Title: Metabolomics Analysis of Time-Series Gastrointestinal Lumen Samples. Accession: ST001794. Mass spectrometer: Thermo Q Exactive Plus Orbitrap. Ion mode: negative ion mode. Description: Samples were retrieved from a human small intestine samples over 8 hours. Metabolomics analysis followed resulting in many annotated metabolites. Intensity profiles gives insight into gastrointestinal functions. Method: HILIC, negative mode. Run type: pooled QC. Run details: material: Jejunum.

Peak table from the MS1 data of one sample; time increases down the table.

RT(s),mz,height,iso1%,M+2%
411,312.907,1.8e5,-,-
411,194.904,1.8e5,-,-
411,209.933,1.5e5,-,-
411,288.908,1.5e5,-,-
411,189.034,1.2e5,-,-
411,276.977,1.2e5,-,-
411,255.034,9.8e4,-,-
411,268.900,9.5e4,-,-
411,174.952,9.4e4,-,-
411,172.956,2.7e5,-,-
411,330.918,2.3e5,25,43
411,191.815,1.5e5,-,-
411,300.192,1.4e5,-,-
411,336.169,1.0e5,-,-
411,258.920,1.0e5,-,-
412,198.953,1.9e5,-,-
412,82.970,1.8e5,-,-
412,480.295,1.0e5,32,-
412,293.150,7.1e5,15,2
412,80.973,4.1e5,-,-
412,329.126,1.5e5,23,37
412,84.950,1.1e5,-,-
413,80.973,4.5e5,-,-
413,132.922,1.2e5,-,-
413,252.941,1.1e5,-,-
413,314.643,1.1e5,39,-
414,136.890,3.1e5,-,-
414,82.970,1.7e5,-,-
414,70.944,5.7e5,-,-
414,82.953,5.0e5,-,-
414,72.942,4.8e5,-,-
414,254.066,2.6e5,-,-
414,84.950,1.8e5,-,-
414,135.893,1.1e5,-,-
414,74.939,1.1e5,-,-
414,117.018,1.1e5,-,-
414,265.132,2.6e5,12,39
414,286.911,2.5e5,-,-
414,209.933,1.6e5,-,-
414,288.908,1.5e5,-,-
414,277.122,1.3e5,-,-
414,212.926,1.2e5,-,-
414,521.321,1.2e5,-,-
414,268.901,1.0e5,-,-
415,91.002,7.2e5,-,-
415,162.841,6.8e5,-,-
415,298.140,5.6e5,12,-
415,166.834,4.2e5,-,-
415,337.092,4.0e5,15,-
415,155.864,3.7e5,-,-
415,448.305,3.3e5,25,-
415,96.920,3.0e5,-,-
415,159.844,2.7e5,-,-
415,158.845,2.5e5,-,-
415,168.831,1.9e5,-,-
415,289.056,1.6e5,-,-
415,503.191,1.3e5,31,-
415,154.849,1.2e5,-,-
415,315.832,1.2e5,-,-
415,156.846,1.2e5,-,-
415,334.176,1.1e5,-,-
415,567.316,1.0e5,-,-
415,627.374,1.0e5,-,-
415,219.844,3.3e5,-,-
415,258.818,3.0e5,-,-
415,391.197,2.7e5,20,46
415,256.821,2.6e5,-,-
415,525.269,2.4e5,29,-
415,253.826,2.3e5,-,-
415,221.841,2.2e5,-,-
415,495.222,2.1e5,33,-
415,261.812,2.1e5,-,-
415,330.202,1.8e5,-,-
415,169.832,1.7e5,-,-
415,353.087,1.6e5,-,-
415,343.043,1.6e5,-,-
415,167.835,1.5e5,-,-
415,515.118,1.4e5,22,-
415,370.153,1.4e5,-,-
415,366.179,1.3e5,-,-
415,213.879,1.1e5,-,-
415,172.829,1.1e5,-,-
415,108.900,1.1e5,-,-
415,139.025,9.6e4,-,-
415,427.173,9.4e4,-,-
416,205.838,6.9e5,-,-
416,207.835,6.1e5,-,-
416,448.160,6.0e5,19,-
416,89.023,5.8e5,-,-
416,153.867,4.4e5,-,-
416,116.002,2.7e5,-,-
416,364.187,2.1e5,19,-
416,150.885,1.9e5,-,-
416,117.999,1.8e5,-,-
416,152.882,1.8e5,-,-
416,170.832,1.7e5,-,-
416,439.007,1.1e5,-,-
416,403.079,1.0e5,-,-
416,161.848,9.4e4,-,-
416,221.902,4.6e5,-,-
